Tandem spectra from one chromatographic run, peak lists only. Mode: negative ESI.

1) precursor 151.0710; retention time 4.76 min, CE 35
{"peak_list": [[86.0511, 316], [88.0667, 999], [106.0773, 927], [133.0600, 29], [151.0706, 348]]}

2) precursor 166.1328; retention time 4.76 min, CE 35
{"peak_list": [[59.9016, 86], [121.9047, 119], [124.1214, 999], [166.1323, 114]]}

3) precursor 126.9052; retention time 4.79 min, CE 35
{"peak_list": [[55.0186, 21], [65.9984, 11], [71.0136, 13], [74.9428, 13], [76.8988, 11], [80.9166, 20], [83.0499, 19], [113.0943, 12], [126.9046, 999]]}

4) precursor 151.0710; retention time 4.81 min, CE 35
{"peak_list": [[86.0511, 353], [88.0667, 999], [106.0773, 868], [107.0499, 21], [133.0598, 33], [151.0705, 342]]}

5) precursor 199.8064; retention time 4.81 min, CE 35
{"peak_list": [[59.0135, 77], [62.8884, 66], [88.9877, 67], [94.9110, 59], [109.9028, 70], [114.9515, 69], [162.8387, 999], [164.8356, 991], [199.8047, 568]]}

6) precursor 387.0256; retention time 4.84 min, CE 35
{"peak_list": [[64.0164, 120], [241.9953, 140], [366.1555, 149], [374.8995, 136], [387.0239, 999]]}

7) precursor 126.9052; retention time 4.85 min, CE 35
{"peak_list": [[59.0898, 11], [80.9167, 26], [82.0918, 11], [83.0501, 23], [85.0408, 12], [104.0043, 12], [126.9046, 999]]}

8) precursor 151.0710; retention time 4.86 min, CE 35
{"peak_list": [[86.0510, 319], [88.0667, 999], [106.0772, 850], [133.0601, 25], [151.0704, 323]]}

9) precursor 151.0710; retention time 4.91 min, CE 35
{"peak_list": [[86.0510, 318], [88.0667, 999], [106.0773, 838], [109.0405, 20], [133.0599, 27], [151.0704, 342]]}

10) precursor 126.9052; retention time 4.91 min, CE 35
{"peak_list": [[55.0187, 15], [80.9166, 22], [83.0500, 22], [98.0586, 11], [107.0974, 13], [116.9699, 11], [126.9047, 999]]}

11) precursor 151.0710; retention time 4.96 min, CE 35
{"peak_list": [[86.0509, 288], [88.0666, 999], [106.0771, 936], [107.0499, 21], [133.0597, 25], [151.0702, 325]]}

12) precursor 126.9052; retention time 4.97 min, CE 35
{"peak_list": [[80.9166, 19], [83.0499, 26], [85.0403, 12], [86.0244, 15], [110.0244, 12], [126.9047, 999]]}

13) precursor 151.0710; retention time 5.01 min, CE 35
{"peak_list": [[86.0510, 312], [88.0667, 999], [106.0772, 853], [133.0597, 24], [151.0703, 348]]}

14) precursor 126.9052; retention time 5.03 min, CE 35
{"peak_list": [[65.0021, 10], [65.9981, 12], [66.0348, 12], [71.9144, 13], [80.9163, 27], [83.0499, 30], [85.0404, 13], [86.0245, 12], [121.1634, 11], [126.9046, 999]]}

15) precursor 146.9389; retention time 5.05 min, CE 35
{"peak_list": [[56.9430, 43], [58.9586, 166], [59.0135, 25], [61.9880, 999], [68.9954, 32], [75.0107, 21], [75.8970, 21], [100.9328, 42], [102.9484, 160], [118.9658, 38]]}

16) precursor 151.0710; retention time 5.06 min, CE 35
{"peak_list": [[86.0510, 351], [88.0667, 999], [106.0772, 946], [133.0598, 33], [151.0703, 333]]}

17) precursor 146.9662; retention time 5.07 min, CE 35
{"peak_list": [[56.9429, 77], [58.9586, 207], [59.0134, 62], [61.9880, 999], [65.0142, 22], [68.9954, 40], [90.9710, 26], [100.9329, 25], [102.9317, 27], [102.9483, 147], [118.9659, 38]]}

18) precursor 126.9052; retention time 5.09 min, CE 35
{"peak_list": [[51.9720, 11], [62.0514, 11], [63.9008, 12], [65.9983, 14], [76.9827, 13], [80.9166, 24], [83.0500, 28], [85.0404, 25], [86.0470, 12], [126.9047, 999]]}

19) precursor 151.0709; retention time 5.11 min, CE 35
{"peak_list": [[86.0510, 340], [88.0667, 999], [106.0772, 847], [133.0596, 35], [151.0704, 309]]}

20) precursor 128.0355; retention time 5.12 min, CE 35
{"peak_list": [[101.9286, 119], [128.0349, 999]]}

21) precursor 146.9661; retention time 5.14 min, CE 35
{"peak_list": [[56.9430, 36], [57.0343, 22], [58.9585, 204], [58.9603, 37], [59.0134, 57], [61.9880, 999], [68.9954, 32], [71.8813, 20], [102.9483, 121], [118.9653, 27], [120.0197, 21]]}

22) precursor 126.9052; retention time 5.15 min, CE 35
{"peak_list": [[51.9482, 14], [65.9982, 14], [80.9166, 17], [83.0500, 27], [85.0403, 16], [126.9045, 999]]}

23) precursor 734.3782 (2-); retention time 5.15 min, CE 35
{"peak_list": [[132.0299, 64], [149.6049, 63], [149.6119, 89], [149.6193, 115], [149.6269, 184], [149.6345, 140], [149.6418, 116], [149.6487, 59], [222.1242, 69], [252.0986, 59], [324.1201, 66], [398.1203, 214], [538.3458, 45], [719.3724, 90], [725.3693, 128], [725.8735, 133], [734.3768, 999], [779.4902, 151], [992.6054, 46], [1004.5977, 46], [1022.6074, 104], [1024.1951, 46]]}

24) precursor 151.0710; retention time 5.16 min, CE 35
{"peak_list": [[86.0510, 332], [88.0666, 999], [106.0772, 947], [133.0597, 36], [151.0703, 337]]}

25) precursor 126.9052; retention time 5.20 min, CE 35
{"peak_list": [[55.0186, 17], [80.9165, 14], [83.0499, 25], [85.0403, 19], [98.0747, 12], [111.8726, 12], [126.9046, 999]]}

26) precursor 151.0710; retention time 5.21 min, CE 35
{"peak_list": [[82.0296, 21], [86.0510, 375], [88.0666, 999], [106.0772, 846], [151.0702, 350]]}

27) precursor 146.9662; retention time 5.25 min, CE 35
{"peak_list": [[56.9430, 51], [58.9586, 159], [59.0135, 49], [61.9880, 999], [68.9955, 47], [100.9328, 23], [102.9484, 125], [118.9657, 28]]}

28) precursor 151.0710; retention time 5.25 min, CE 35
{"peak_list": [[86.0510, 372], [88.0667, 999], [106.0772, 946], [107.0500, 28], [109.0403, 25], [133.0599, 24], [151.0703, 365]]}

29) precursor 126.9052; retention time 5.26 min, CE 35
{"peak_list": [[55.0186, 20], [80.9164, 19], [83.0500, 25], [85.0405, 22], [107.0857, 14], [126.9046, 999]]}

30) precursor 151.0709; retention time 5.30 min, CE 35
{"peak_list": [[86.0510, 295], [88.0667, 999], [106.0772, 951], [109.0405, 24], [133.0599, 28], [151.0703, 341]]}

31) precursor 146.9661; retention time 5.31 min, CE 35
{"peak_list": [[56.9430, 36], [58.9586, 155], [59.0135, 62], [61.9881, 999], [68.9954, 40], [100.9328, 25], [102.9485, 112], [118.9657, 29], [144.0713, 21]]}

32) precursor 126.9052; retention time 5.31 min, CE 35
{"peak_list": [[61.9377, 11], [65.9982, 17], [73.9423, 12], [83.0499, 31], [85.0402, 16], [126.9046, 999]]}

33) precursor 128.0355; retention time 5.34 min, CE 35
{"peak_list": [[68.9979, 87], [128.0349, 999]]}

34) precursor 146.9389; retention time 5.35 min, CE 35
{"peak_list": [[56.9429, 45], [58.9586, 144], [59.0135, 47], [61.9880, 999], [68.9955, 44], [100.9330, 23], [102.9483, 89], [118.9659, 30], [130.9394, 21]]}

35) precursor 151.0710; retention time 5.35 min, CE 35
{"peak_list": [[86.0510, 376], [88.0667, 999], [106.0772, 996], [107.0501, 25], [107.0611, 22], [109.0404, 20], [130.9944, 21], [133.0599, 33], [151.0703, 371]]}

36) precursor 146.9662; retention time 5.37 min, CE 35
{"peak_list": [[56.9430, 44], [58.9587, 146], [59.0135, 45], [61.9881, 999], [68.9955, 46], [90.9710, 24], [100.9331, 37], [102.9485, 110], [118.9660, 31], [126.9999, 21]]}

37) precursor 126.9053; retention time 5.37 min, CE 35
{"peak_list": [[55.0184, 15], [82.9456, 14], [83.0499, 21], [85.0402, 21], [126.9044, 999]]}

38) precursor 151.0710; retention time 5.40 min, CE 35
{"peak_list": [[82.0297, 24], [86.0509, 355], [88.0666, 999], [106.0771, 858], [107.0497, 24], [133.0598, 21], [151.0702, 340]]}

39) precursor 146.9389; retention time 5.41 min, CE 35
{"peak_list": [[56.9430, 38], [58.9586, 139], [59.0134, 38], [61.9880, 999], [68.9954, 46], [100.9329, 21], [102.9484, 75], [118.9660, 25]]}

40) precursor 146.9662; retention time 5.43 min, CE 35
{"peak_list": [[56.9431, 37], [58.9586, 119], [59.0135, 38], [61.9880, 999], [68.9955, 56], [100.9329, 23], [102.9485, 118], [118.9657, 21]]}

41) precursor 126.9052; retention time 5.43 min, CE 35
{"peak_list": [[79.0580, 16], [83.0500, 44], [85.0404, 24], [126.9047, 999]]}

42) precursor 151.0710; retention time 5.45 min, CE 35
{"peak_list": [[86.0509, 343], [88.0665, 999], [106.0771, 939], [109.0403, 35], [133.0598, 24], [151.0701, 317]]}

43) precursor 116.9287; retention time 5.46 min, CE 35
{"peak_list": [[59.0135, 40], [73.0291, 180], [99.9253, 999], [116.9280, 901]]}

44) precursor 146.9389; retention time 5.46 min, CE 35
{"peak_list": [[56.9430, 33], [58.9585, 163], [59.0134, 46], [61.9880, 999], [68.9953, 58], [102.9483, 92], [118.9661, 39], [130.9388, 20]]}

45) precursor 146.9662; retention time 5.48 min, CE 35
{"peak_list": [[56.9430, 30], [58.9586, 116], [59.0135, 48], [61.9880, 999], [68.9954, 57], [102.9484, 103], [118.9660, 20]]}

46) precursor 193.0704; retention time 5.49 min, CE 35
{"peak_list": [[83.0503, 41], [86.9495, 83], [92.0584, 999], [102.9332, 356], [104.9954, 61], [130.9393, 219], [132.9907, 60], [148.0482, 264], [152.9964, 66], [193.0696, 333]]}

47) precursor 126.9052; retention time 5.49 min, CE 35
{"peak_list": [[55.0186, 21], [64.0014, 16], [83.0499, 31], [126.9046, 999]]}

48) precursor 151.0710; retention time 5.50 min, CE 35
{"peak_list": [[86.0510, 353], [88.0667, 999], [106.0772, 934], [107.0501, 21], [133.0598, 43], [151.0703, 327]]}

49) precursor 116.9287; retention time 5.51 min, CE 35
{"peak_list": [[59.0135, 30], [73.0292, 167], [99.9254, 999], [116.9281, 871]]}

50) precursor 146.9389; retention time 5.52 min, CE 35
{"peak_list": [[56.9429, 37], [58.9586, 109], [59.0135, 48], [61.9880, 999], [68.9954, 46], [100.9255, 23], [102.9484, 69]]}

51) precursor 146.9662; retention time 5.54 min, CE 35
{"peak_list": [[56.9429, 31], [58.9586, 102], [59.0136, 31], [61.9880, 999], [68.9954, 68], [102.9316, 25], [102.9484, 93], [118.9657, 34]]}

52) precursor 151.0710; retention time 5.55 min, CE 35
{"peak_list": [[86.0510, 325], [88.0666, 999], [106.0771, 906], [107.0499, 25], [151.0702, 280]]}

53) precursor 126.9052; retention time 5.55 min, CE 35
{"peak_list": [[55.0186, 24], [63.0870, 16], [65.0142, 15], [65.9982, 28], [80.9163, 15], [83.0500, 33], [85.0404, 29], [126.9046, 999]]}

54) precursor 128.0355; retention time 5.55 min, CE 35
{"peak_list": [[51.0115, 87], [128.0348, 999]]}

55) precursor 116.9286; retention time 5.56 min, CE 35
{"peak_list": [[59.0135, 28], [73.0292, 168], [99.9254, 999], [116.9281, 800]]}

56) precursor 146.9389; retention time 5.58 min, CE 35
{"peak_list": [[56.9429, 29], [58.9586, 87], [59.0135, 41], [61.9880, 999], [68.9954, 66], [100.9332, 20], [102.9483, 62]]}

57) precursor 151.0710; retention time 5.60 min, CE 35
{"peak_list": [[86.0510, 338], [88.0667, 999], [106.0772, 929], [107.0499, 21], [130.9947, 21], [133.0598, 40], [151.0704, 342]]}

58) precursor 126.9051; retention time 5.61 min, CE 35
{"peak_list": [[58.0295, 25], [65.9980, 17], [77.8837, 16], [83.0499, 37], [85.0403, 30], [99.0195, 18], [126.9046, 999]]}

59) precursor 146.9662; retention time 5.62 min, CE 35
{"peak_list": [[56.9429, 37], [58.9586, 91], [59.0135, 33], [61.9881, 999], [68.9955, 38], [102.9484, 84], [118.9661, 26]]}

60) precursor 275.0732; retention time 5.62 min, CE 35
{"peak_list": [[58.0295, 96], [86.8754, 92], [92.0585, 160], [126.0591, 93], [134.1726, 89], [136.1460, 135], [148.0480, 283], [165.0742, 669], [185.8842, 145], [207.0847, 999]]}

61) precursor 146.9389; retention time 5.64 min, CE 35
{"peak_list": [[56.9430, 22], [58.9586, 100], [59.0135, 28], [61.9880, 999], [68.9954, 63], [100.9330, 22], [102.9484, 95], [118.9659, 25]]}

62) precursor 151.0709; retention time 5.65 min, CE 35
{"peak_list": [[86.0511, 318], [88.0667, 999], [106.0773, 838], [133.0599, 21], [151.0704, 306]]}

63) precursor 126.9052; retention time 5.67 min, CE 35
{"peak_list": [[58.0296, 20], [80.9507, 18], [83.0499, 27], [86.0245, 19], [126.9046, 999]]}

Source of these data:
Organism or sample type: Homo sapiens
Mass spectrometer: Thermo Orbitrap Fusion Lumos Tribrid
Sample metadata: clinical group: leukemia; method: reversed-phase negative mode; material: pre-infusion CD19 CAR-T cells; outcome: Short term responders; sample source: CAR-T cells
Dataset: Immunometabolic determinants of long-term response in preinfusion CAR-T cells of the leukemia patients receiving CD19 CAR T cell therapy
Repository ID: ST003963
